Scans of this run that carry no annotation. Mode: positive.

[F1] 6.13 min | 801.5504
Big peaks (over 25%): 801.553, 219.174 | Mid-size peaks (5 to 25%): 184.074 | Small peaks (up to 5%): 784.547, 784.527, 784.503, 742.499, 502.330

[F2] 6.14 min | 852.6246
Big peaks (over 25%): 852.613, 794.566 | Mid-size peaks (5 to 25%): 184.074

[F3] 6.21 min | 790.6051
Big peaks (over 25%): 732.554 | Mid-size peaks (5 to 25%): 790.599, 184.074 | Small peaks (up to 5%): 369.352

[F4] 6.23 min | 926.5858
Big peaks (over 25%): 732.552 | Mid-size peaks (5 to 25%): 926.584, 184.074

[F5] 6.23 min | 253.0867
Big peaks (over 25%): 195.037, 116.968, 59.063 | Mid-size peaks (5 to 25%): 134.980

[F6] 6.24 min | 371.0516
Big peaks (over 25%): 371.057, 195.035, 116.968 | Mid-size peaks (5 to 25%): 353.047, 329.033, 329.007, 311.000, 268.948, 152.993, 59.063 | Small peaks (up to 5%): 159.014

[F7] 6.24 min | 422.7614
Big peaks (over 25%): 367.194 | Mid-size peaks (5 to 25%): 422.761, 368.205, 295.199, 163.014

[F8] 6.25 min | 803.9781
Big peaks (over 25%): 784.575, 783.572, 782.569, 184.073 | Mid-size peaks (5 to 25%): 745.474, 621.483, 185.076

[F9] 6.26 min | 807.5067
Big peaks (over 25%): 185.076, 184.073 | Mid-size peaks (5 to 25%): 804.976, 125.000

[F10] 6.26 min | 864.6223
Big peaks (over 25%): 806.570 | Mid-size peaks (5 to 25%): 864.620, 184.073

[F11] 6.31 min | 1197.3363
Big peaks (over 25%): 782.568, 184.073 | Mid-size peaks (5 to 25%): 1197.331, 854.570, 832.566, 829.577, 828.561, 806.569, 806.546, 805.563, 804.563, 783.575, 760.588, 759.565, 758.584, 599.504, 496.340, 478.321

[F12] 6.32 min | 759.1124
Big peaks (over 25%): 184.073 | Mid-size peaks (5 to 25%): 757.134, 185.076, 125.000 | Small peaks (up to 5%): 756.133, 86.098

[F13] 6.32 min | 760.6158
Big peaks (over 25%): 186.077, 185.076, 184.073 | Mid-size peaks (5 to 25%): 758.132, 125.000

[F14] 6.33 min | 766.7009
Big peaks (over 25%): 758.568 | Mid-size peaks (5 to 25%): 625.509, 184.073

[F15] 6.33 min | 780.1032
Big peaks (over 25%): 760.575, 759.571, 758.568, 184.073 | Mid-size peaks (5 to 25%): 721.476, 597.483, 185.076

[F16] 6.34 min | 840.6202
Big peaks (over 25%): 782.569 | Mid-size peaks (5 to 25%): 840.620, 184.074

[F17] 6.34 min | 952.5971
Big peaks (over 25%): 952.593, 758.569 | Mid-size peaks (5 to 25%): 184.073

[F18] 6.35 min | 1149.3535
Big peaks (over 25%): 782.568, 758.570 | Mid-size peaks (5 to 25%): 781.555, 780.548, 759.569, 184.073 | Small peaks (up to 5%): 783.573

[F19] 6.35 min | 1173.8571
Big peaks (over 25%): 808.582, 806.566, 783.572, 782.568, 780.551, 758.567 | Mid-size peaks (5 to 25%): 1173.842, 832.584, 831.580, 830.562, 809.566, 807.570, 805.542, 804.555, 784.568, 781.554, 759.580, 184.073

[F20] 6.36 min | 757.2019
Big peaks (over 25%): 184.073 | Mid-size peaks (5 to 25%): 502.316, 185.077

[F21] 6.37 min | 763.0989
Big peaks (over 25%): 186.078, 185.076, 184.073 | Mid-size peaks (5 to 25%): 187.081

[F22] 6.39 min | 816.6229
Big peaks (over 25%): 758.568 | Mid-size peaks (5 to 25%): 816.621, 184.073

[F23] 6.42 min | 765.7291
Big peaks (over 25%): 624.506, 580.534 | Mid-size peaks (5 to 25%): 623.501, 579.536

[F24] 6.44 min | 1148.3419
Big peaks (over 25%): 1148.337, 780.552, 758.570 | Mid-size peaks (5 to 25%): 781.550, 759.569, 746.564, 721.488, 184.074

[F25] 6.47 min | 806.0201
Big peaks (over 25%): 786.589, 785.588, 784.586, 184.073 | Mid-size peaks (5 to 25%): 759.575, 747.572, 747.490, 623.500 | Small peaks (up to 5%): 185.077

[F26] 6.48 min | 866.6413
Big peaks (over 25%): 808.584 | Mid-size peaks (5 to 25%): 866.635, 184.073

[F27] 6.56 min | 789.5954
Big peaks (over 25%): 789.597, 731.604 | Mid-size peaks (5 to 25%): 184.073 | Small peaks (up to 5%): 785.589, 784.588, 772.580, 604.535, 186.077, 185.076

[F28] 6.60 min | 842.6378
Big peaks (over 25%): 784.583 | Mid-size peaks (5 to 25%): 842.635, 184.073

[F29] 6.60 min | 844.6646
Big peaks (over 25%): 786.591 | Mid-size peaks (5 to 25%): 785.586, 184.073

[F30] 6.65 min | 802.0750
Big peaks (over 25%): 784.585, 743.577, 184.074 | Mid-size peaks (5 to 25%): 802.078, 797.601, 796.572, 785.607, 772.592, 744.586, 185.077 | Small peaks (up to 5%): 774.585, 743.646

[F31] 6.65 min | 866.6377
Big peaks (over 25%): 808.585 | Mid-size peaks (5 to 25%): 866.637, 184.073

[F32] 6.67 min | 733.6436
Big peaks (over 25%): 185.076, 184.073 | Mid-size peaks (5 to 25%): 715.601, 186.077

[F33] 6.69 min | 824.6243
Big peaks (over 25%): 766.574 | Mid-size peaks (5 to 25%): 184.073

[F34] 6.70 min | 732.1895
Big peaks (over 25%): 184.073 | Mid-size peaks (5 to 25%): 185.076

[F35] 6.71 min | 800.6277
Big peaks (over 25%): 742.573 | Mid-size peaks (5 to 25%): 184.073

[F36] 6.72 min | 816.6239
Big peaks (over 25%): 758.570, 184.073 | Small peaks (up to 5%): 631.564

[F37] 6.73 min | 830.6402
Big peaks (over 25%): 772.584 | Mid-size peaks (5 to 25%): 830.634, 184.073

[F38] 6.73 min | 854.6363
Big peaks (over 25%): 796.592 | Mid-size peaks (5 to 25%): 854.644, 184.074 | Small peaks (up to 5%): 795.607

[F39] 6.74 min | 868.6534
Big peaks (over 25%): 810.601 | Mid-size peaks (5 to 25%): 868.647, 184.073

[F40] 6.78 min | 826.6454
Big peaks (over 25%): 826.641, 768.588 | Mid-size peaks (5 to 25%): 184.073

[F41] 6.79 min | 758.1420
Big peaks (over 25%): 184.073 | Mid-size peaks (5 to 25%): 185.076

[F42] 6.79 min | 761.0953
Big peaks (over 25%): 184.073 | Mid-size peaks (5 to 25%): 758.140, 185.076, 125.000 | Small peaks (up to 5%): 759.143, 86.098

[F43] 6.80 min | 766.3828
Big peaks (over 25%): 625.517, 184.073

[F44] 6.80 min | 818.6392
Big peaks (over 25%): 760.582 | Mid-size peaks (5 to 25%): 184.073

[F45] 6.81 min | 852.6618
Big peaks (over 25%): 794.603 | Mid-size peaks (5 to 25%): 852.657, 184.073

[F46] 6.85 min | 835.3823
Big peaks (over 25%): 185.076, 184.073 | Mid-size peaks (5 to 25%): 832.915, 125.000

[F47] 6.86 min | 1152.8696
Big peaks (over 25%): 1152.863, 784.579, 783.568, 782.563, 761.586, 760.583 | Mid-size peaks (5 to 25%): 835.598, 786.604, 785.586, 762.590, 758.570, 184.074 | Small peaks (up to 5%): 763.596

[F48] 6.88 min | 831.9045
Big peaks (over 25%): 811.604, 810.599, 184.073 | Mid-size peaks (5 to 25%): 812.607 | Small peaks (up to 5%): 773.512, 649.514, 185.077

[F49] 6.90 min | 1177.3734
Big peaks (over 25%): 1177.381, 834.596, 811.617, 810.595, 808.583, 786.597, 782.576, 761.583, 760.579 | Mid-size peaks (5 to 25%): 832.577, 788.613, 784.576, 783.570, 762.587, 758.554, 748.582, 734.578, 184.073

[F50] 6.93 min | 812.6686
Big peaks (over 25%): 185.076, 184.073 | Mid-size peaks (5 to 25%): 809.995, 186.078, 125.000

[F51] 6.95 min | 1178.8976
Big peaks (over 25%): 810.596, 787.607, 786.600, 760.582 | Mid-size peaks (5 to 25%): 811.603, 761.592, 184.073

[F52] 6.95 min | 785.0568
Big peaks (over 25%): 184.073 | Mid-size peaks (5 to 25%): 782.566, 761.588, 185.077 | Small peaks (up to 5%): 760.590

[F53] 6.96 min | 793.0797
Big peaks (over 25%): 652.538, 651.534 | Mid-size peaks (5 to 25%): 184.073 | Small peaks (up to 5%): 782.576

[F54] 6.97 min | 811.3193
Big peaks (over 25%): 185.076, 184.073 | Mid-size peaks (5 to 25%): 808.994, 125.000

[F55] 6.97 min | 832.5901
Big peaks (over 25%): 832.583 | Mid-size peaks (5 to 25%): 811.605, 810.599, 773.507, 649.516, 184.073 | Small peaks (up to 5%): 774.605, 627.534

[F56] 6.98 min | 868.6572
Big peaks (over 25%): 810.600 | Mid-size peaks (5 to 25%): 868.651, 184.073

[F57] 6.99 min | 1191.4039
Big peaks (over 25%): 810.598, 786.600 | Mid-size peaks (5 to 25%): 811.604, 809.587, 808.582, 787.602, 184.073 | Small peaks (up to 5%): 1191.389

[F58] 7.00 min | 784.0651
Big peaks (over 25%): 184.073 | Mid-size peaks (5 to 25%): 185.076

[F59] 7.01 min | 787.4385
Big peaks (over 25%): 185.076, 184.074 | Mid-size peaks (5 to 25%): 785.076, 184.963, 125.000 | Small peaks (up to 5%): 525.373, 86.098

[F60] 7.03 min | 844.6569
Big peaks (over 25%): 786.599 | Mid-size peaks (5 to 25%): 844.652, 184.073

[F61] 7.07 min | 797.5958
Big peaks (over 25%): 786.598, 184.073 | Mid-size peaks (5 to 25%): 787.602, 749.509, 656.560, 625.516, 185.076

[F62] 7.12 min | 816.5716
Big peaks (over 25%): 758.567 | Mid-size peaks (5 to 25%): 757.516, 184.073

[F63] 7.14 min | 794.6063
Big peaks (over 25%): 794.599, 653.550 | Mid-size peaks (5 to 25%): 184.073 | Small peaks (up to 5%): 786.599

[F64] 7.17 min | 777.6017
Big peaks (over 25%): 636.542, 393.298, 392.294, 386.277, 385.274, 184.073 | Mid-size peaks (5 to 25%): 746.598, 720.599, 719.580, 388.300, 387.290, 186.078, 185.076 | Small peaks (up to 5%): 768.581, 759.551, 391.276, 390.279, 294.316

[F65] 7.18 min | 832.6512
Big peaks (over 25%): 774.601 | Mid-size peaks (5 to 25%): 812.617, 773.515, 649.515, 184.074

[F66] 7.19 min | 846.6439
Big peaks (over 25%): 846.640, 788.606 | Mid-size peaks (5 to 25%): 787.604, 184.074

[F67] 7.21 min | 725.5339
Big peaks (over 25%): 725.525 | Mid-size peaks (5 to 25%): 682.487, 394.387, 364.263, 362.277, 361.282 | Small peaks (up to 5%): 584.516, 542.501, 365.272, 365.254, 364.280, 362.257, 264.262

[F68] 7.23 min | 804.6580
Big peaks (over 25%): 746.604 | Mid-size peaks (5 to 25%): 804.657, 184.073 | Small peaks (up to 5%): 253.089

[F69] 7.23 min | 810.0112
Big peaks (over 25%): 184.073 | Small peaks (up to 5%): 750.517, 626.519

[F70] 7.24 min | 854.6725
Big peaks (over 25%): 796.618 | Mid-size peaks (5 to 25%): 854.668, 184.073

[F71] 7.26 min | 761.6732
Big peaks (over 25%): 185.076, 184.073 | Mid-size peaks (5 to 25%): 186.077 | Small peaks (up to 5%): 743.631

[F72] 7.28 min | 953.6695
Big peaks (over 25%): 759.634 | Mid-size peaks (5 to 25%): 953.668, 184.072

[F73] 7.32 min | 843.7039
Big peaks (over 25%): 785.650 | Mid-size peaks (5 to 25%): 843.703, 184.073

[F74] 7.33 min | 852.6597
Big peaks (over 25%): 794.606 | Mid-size peaks (5 to 25%): 852.652, 184.073

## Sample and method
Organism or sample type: Homo sapiens
Material: fasted plasma
Method: positive mode QTOF
Clinical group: bipolar disorder (type I)
Data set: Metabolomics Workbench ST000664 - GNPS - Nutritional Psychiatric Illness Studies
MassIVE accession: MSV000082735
